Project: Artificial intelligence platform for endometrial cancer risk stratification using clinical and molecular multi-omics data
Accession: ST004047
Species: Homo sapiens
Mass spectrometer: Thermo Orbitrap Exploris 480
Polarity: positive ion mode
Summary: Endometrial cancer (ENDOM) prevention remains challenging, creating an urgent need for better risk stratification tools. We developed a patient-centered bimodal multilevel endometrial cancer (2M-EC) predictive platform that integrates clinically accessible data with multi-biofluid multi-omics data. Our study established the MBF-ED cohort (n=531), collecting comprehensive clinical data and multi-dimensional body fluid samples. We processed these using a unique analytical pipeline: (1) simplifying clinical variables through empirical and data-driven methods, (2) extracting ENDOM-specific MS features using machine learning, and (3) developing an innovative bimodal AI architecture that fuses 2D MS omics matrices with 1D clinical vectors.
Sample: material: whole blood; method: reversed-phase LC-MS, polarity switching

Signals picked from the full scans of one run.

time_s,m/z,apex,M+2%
88,153.041,4.9e5,-
89,116.071,2.6e6,-
89,83.038,1.5e6,-
89,331.055,1.4e6,-
89,381.013,1.3e6,-
89,155.082,6.3e5,-
89,167.048,5.0e5,-
89,71.530,2.5e6,-
89,133.097,1.0e6,-
89,73.532,9.3e5,-
89,128.071,7.5e5,-
89,331.004,5.9e5,-
89,70.514,4.8e5,-
89,279.056,4.7e5,-
89,148.116,4.7e5,-
90,115.087,6.7e5,-
90,251.086,5.9e5,-
90,70.013,6.5e6,-
90,329.007,4.1e6,-
90,83.536,1.8e6,-
90,83.015,8.6e5,-
90,289.041,6.7e5,-
90,263.986,5.3e5,-
91,84.081,3.5e6,-
91,359.031,2.7e6,-
91,267.059,1.9e6,-
91,249.002,1.0e6,-
91,327.067,6.8e5,-
92,113.035,1.2e6,-
92,84.011,9.7e5,-
92,248.005,9.4e5,-
92,81.014,5.8e5,-
92,216.994,5.7e5,-
92,219.036,4.7e5,-
92,184.045,2.4e6,-
92,267.111,1.3e6,-
92,486.995,6.7e5,-
93,130.086,4.9e6,-
93,100.024,4.5e6,16
93,229.155,3.2e6,-
93,251.137,1.8e6,-
93,202.056,1.2e6,-
93,88.521,6.3e5,-
93,502.972,4.9e5,-
94,82.014,6.4e6,-
94,147.113,4.5e6,-
94,160.045,3.5e6,-
94,72.028,3.2e6,-
94,165.051,3.1e6,-
94,90.526,1.5e6,-
94,375.007,1.3e6,-
94,162.030,1.0e6,-
94,123.040,9.9e5,-
94,118.035,7.5e5,-
94,101.008,6.8e6,-
94,260.050,7.3e5,-
95,83.038,1.2e6,-
95,229.103,8.6e5,-
96,137.046,5.8e6,-
96,160.076,2.9e6,-
96,241.155,1.9e6,-
96,80.034,1.4e6,-
96,86.060,1.2e6,-
96,205.056,1.1e6,-
96,187.045,1.1e6,-
96,129.066,5.0e5,-
96,175.048,5.8e6,-
96,291.070,5.1e6,-
96,173.078,4.3e6,-
96,307.044,3.8e6,-
96,132.138,3.0e6,-
96,166.072,1.4e6,-
96,118.123,9.8e5,-
96,146.154,6.5e5,-
96,275.110,5.3e5,-
96,111.075,4.8e5,-
96,180.041,4.7e5,-
97,316.136,3.0e6,-
97,79.520,9.6e5,-
97,338.119,5.0e5,-
98,294.155,3.1e6,-
98,161.018,1.9e6,-
98,83.038,9.8e5,-
98,162.043,7.0e5,-
98,276.144,7.0e5,-
98,176.992,5.6e5,-
98,136.048,5.3e6,-
98,143.036,4.9e6,8
98,84.081,3.3e6,-
98,353.025,2.4e6,-
98,82.998,1.1e6,-
98,367.150,8.2e5,-
98,81.070,7.6e5,-
98,383.965,5.4e5,-
98,85.028,5.0e5,-
99,161.041,2.2e6,-
99,420.969,8.8e5,-
99,360.033,6.5e5,-
99,165.001,6.1e5,-
99,339.047,6.0e5,-
99,83.060,5.7e5,-
100,232.154,6.6e6,-
100,97.991,2.2e6,-
100,415.068,7.1e5,-
100,192.066,3.1e6,-
100,231.074,2.7e6,-
100,209.092,2.4e6,-
100,94.065,1.2e6,-
100,253.056,9.0e5,-
100,254.137,6.8e5,-
100,291.083,5.1e5,-
102,88.023,3.0e6,-
102,91.054,1.0e6,-
102,197.101,9.8e5,-
102,245.100,4.8e5,-
103,450.041,9.3e5,-
103,203.150,9.2e5,-
103,118.065,5.2e5,-
103,110.071,5.7e6,-
103,149.060,4.8e6,-
103,391.094,3.4e6,-
103,170.092,2.7e6,-
103,518.213,2.7e6,-
103,95.049,2.6e6,-
103,368.038,2.3e6,-
103,393.127,2.3e6,-
103,352.062,2.1e6,-
103,413.155,1.5e6,-
103,137.029,1.4e6,-
103,540.195,1.3e6,-
103,397.111,1.1e6,-
103,471.146,1.1e6,-
103,204.042,1.0e6,-
103,294.102,1.0e6,-
103,473.096,9.1e5,-
103,93.070,8.9e5,-
103,380.033,7.2e5,-
103,534.190,7.2e5,-
103,384.013,7.0e5,-
103,161.128,6.7e5,-
103,77.039,6.6e5,-
103,158.092,6.0e5,-
103,539.123,5.6e5,-
103,202.071,5.2e5,-
103,517.128,5.1e5,-
103,533.105,5.0e5,-
103,142.071,5.0e5,-
103,573.049,5.0e5,-
104,270.059,6.4e6,16
104,286.036,5.8e6,-
104,315.067,5.1e6,-
104,337.049,4.5e6,-
104,371.145,4.2e6,-
104,130.086,3.9e6,-
104,131.049,3.2e6,-
104,364.055,2.7e6,10
104,222.044,2.2e6,-
104,375.116,2.2e6,-
104,79.054,2.0e6,-
104,353.134,1.6e6,-
104,241.998,1.5e6,-
104,562.177,1.3e6,-
104,189.135,1.1e6,-
104,240.054,1.1e6,-
104,428.048,1.0e6,-
104,91.054,1.0e6,-
104,457.119,9.6e5,-
104,288.069,9.3e5,-
104,302.010,9.0e5,-
104,434.064,8.4e5,-
104,487.125,8.0e5,-
104,472.148,7.2e5,-
104,204.033,6.9e5,-
104,304.045,6.8e5,-
104,578.154,6.5e5,-
104,184.040,6.4e5,-
104,362.022,6.2e5,-
104,294.065,6.1e5,-
104,121.065,6.1e5,-
104,115.070,6.0e5,-
104,343.125,5.1e5,-
104,121.078,5.1e5,-
104,496.124,4.7e5,-
104,107.049,2.1e6,-
104,366.088,1.2e6,-
104,511.088,8.2e5,-
104,348.078,7.5e5,-
104,533.070,6.0e5,-
104,316.047,5.2e5,-
104,536.103,5.1e5,-
105,184.082,4.4e6,-
105,162.066,2.3e6,-
105,163.027,1.2e6,-
105,257.075,9.8e5,-
105,412.070,9.0e5,-
105,102.055,5.4e5,-
106,70.013,4.2e6,-
106,179.076,3.4e6,-
106,80.050,1.4e6,-
106,181.037,6.3e5,-
106,104.992,3.8e6,-
106,163.063,3.2e6,-
106,316.069,8.9e5,-
106,143.030,7.5e5,-
107,203.076,2.4e6,-
107,221.087,1.7e6,-
107,82.998,1.0e6,-
107,202.092,6.4e5,-
108,143.055,2.4e6,-
108,117.022,1.1e6,-
108,160.060,5.9e5,-
108,103.006,1.7e6,-
108,159.008,9.6e5,-
109,238.067,1.2e6,-
109,317.065,6.5e5,-
110,100.076,5.7e6,-
110,331.044,2.3e6,-
110,186.079,7.5e5,-
110,326.024,7.4e5,-
110,195.054,4.7e5,-
110,161.029,6.7e6,-
110,179.040,3.0e6,-
110,121.016,2.1e6,-
110,102.009,1.4e6,-
112,327.020,6.3e5,-
112,183.011,6.2e5,-
112,159.033,2.9e6,-
112,341.000,1.1e6,-
112,431.046,7.4e5,-
113,203.113,2.2e6,-
113,143.019,1.5e6,-
113,82.998,1.1e6,-
113,198.989,1.0e6,-
113,181.074,6.4e5,-
113,243.020,6.2e5,-
113,95.086,5.1e5,-
114,404.993,1.2e6,-
114,304.079,5.6e5,-
116,307.012,5.7e5,-
116,263.028,1.1e6,-
117,325.023,1.9e6,-
117,84.044,9.6e5,-
117,254.045,7.1e5,-
117,319.055,5.1e5,-
117,467.992,4.8e5,-
118,235.093,1.5e6,-
118,122.058,1.6e6,-
118,262.032,1.0e6,-
118,376.041,5.4e5,-
119,177.018,5.5e5,-
120,303.052,5.0e5,-
120,261.031,3.7e6,-
120,180.978,2.9e6,-
120,88.023,2.5e6,-
120,303.077,1.7e6,-
120,284.047,1.3e6,-
122,84.044,1.0e6,-
122,70.013,4.3e6,-
123,102.968,7.3e5,-
124,277.008,3.3e6,-
126,322.990,2.2e6,-
128,125.028,4.8e5,-
128,100.024,1.6e6,-
128,134.996,1.2e6,-
131,240.987,1.1e6,-
132,259.999,6.9e5,-
133,368.998,6.4e5,-
134,121.016,1.5e6,-
134,221.093,8.8e5,-
134,169.097,8.3e5,-
135,82.537,2.2e6,-
136,120.081,2.1e6,-
136,260.995,6.7e5,-
136,70.013,3.9e6,-
136,279.005,5.8e5,-
140,71.029,4.5e6,-
140,258.998,4.3e6,-
140,274.976,2.8e6,-
140,347.015,1.1e6,-
140,278.010,5.7e5,-
142,82.014,1.7e6,-
142,225.043,7.0e5,-
145,82.537,2.1e6,-
146,104.992,2.6e6,-
146,177.007,2.5e6,-
147,99.979,7.4e5,-
148,208.133,2.8e6,-
148,230.115,2.2e6,-
148,356.070,1.2e6,-
148,373.098,8.7e5,-
148,246.089,6.5e5,-
150,70.013,3.5e6,-
150,121.016,1.2e6,-
150,417.998,5.3e5,-
151,372.101,1.5e6,-
151,292.985,8.9e5,-
151,300.024,4.7e5,-
151,104.992,2.4e6,-
152,221.093,5.1e5,-
155,82.537,1.7e6,-
157,256.965,1.9e6,-
157,371.101,4.3e6,-
158,104.992,2.3e6,-
158,338.968,1.7e6,-
161,70.013,3.5e6,-
161,158.996,1.9e6,-
161,82.537,1.8e6,-
161,88.023,1.7e6,-
165,134.996,1.1e6,-
165,126.022,8.1e5,-
167,101.008,4.3e6,-
167,357.066,7.0e5,-
169,104.992,2.5e6,-
169,70.013,3.4e6,-
169,223.064,2.0e6,-
171,821.887,5.8e5,-
173,82.537,1.4e6,-
173,80.050,1.0e6,-
173,84.044,9.3e5,-
174,217.105,1.6e6,-
178,70.013,3.3e6,-
180,102.128,1.3e6,-
181,104.992,2.5e6,-
181,290.948,7.6e5,-
181,101.008,3.6e6,-
182,150.969,7.6e5,-
182,72.937,5.1e5,-
183,82.537,1.2e6,-
184,104.992,2.5e6,-
184,163.018,7.7e5,-
185,355.070,3.4e6,-
185,132.958,1.5e6,-
185,299.062,8.3e5,-
187,175.985,9.8e5,-
189,101.008,2.6e6,-
190,70.013,3.8e6,-
192,88.023,1.8e6,-
195,344.014,5.4e5,-
195,118.123,1.8e6,-
197,82.537,2.3e6,-
198,70.013,4.3e6,-
201,80.050,2.1e6,-
201,308.085,9.7e5,-
201,157.975,8.6e5,-
201,324.059,7.6e5,-
202,188.064,4.5e6,-
202,82.537,3.3e6,-
202,88.023,2.8e6,-
202,309.070,1.5e6,22
202,288.090,1.1e6,-
202,419.043,4.8e5,-
203,157.084,8.6e5,-
204,244.155,9.1e5,-
205,81.014,4.7e5,-
205,82.537,4.0e6,-
205,83.038,6.7e5,-
205,606.056,5.2e5,-
206,82.014,1.1e6,-
206,113.964,1.1e6,-
206,87.004,6.3e5,-
207,117.057,1.3e6,-
207,379.111,7.4e5,-
207,288.072,5.4e5,-
207,616.045,5.4e5,-
208,261.055,4.7e6,-
208,160.076,4.2e6,-
208,550.099,3.8e6,-
208,635.246,3.2e6,23
208,143.072,2.9e6,-
208,142.065,2.6e6,-
208,651.223,2.5e6,-
208,463.106,2.2e6,-
208,453.138,2.0e6,-
208,210.053,1.6e6,-
208,91.054,1.5e6,-
208,409.187,1.3e6,-
208,475.133,1.2e6,-
208,695.187,1.1e6,-
208,206.095,1.1e6,-
208,679.209,1.1e6,-
208,689.172,1.1e6,-
208,485.088,9.9e5,-
208,657.229,9.3e5,-
208,341.020,9.1e5,-
208,79.520,8.9e5,-
208,899.267,8.8e5,-
208,491.177,6.3e5,-
208,182.058,5.9e5,-
208,176.122,5.0e5,-
208,407.050,4.7e5,-
208,594.063,4.7e5,-
209,287.088,5.8e6,-
209,431.156,4.5e6,17
209,243.053,3.9e6,-
209,469.116,3.5e6,-
209,189.068,2.7e6,-
209,325.047,2.2e6,-
209,130.065,2.1e6,-
209,572.081,1.7e6,-
209,115.054,1.6e6,-
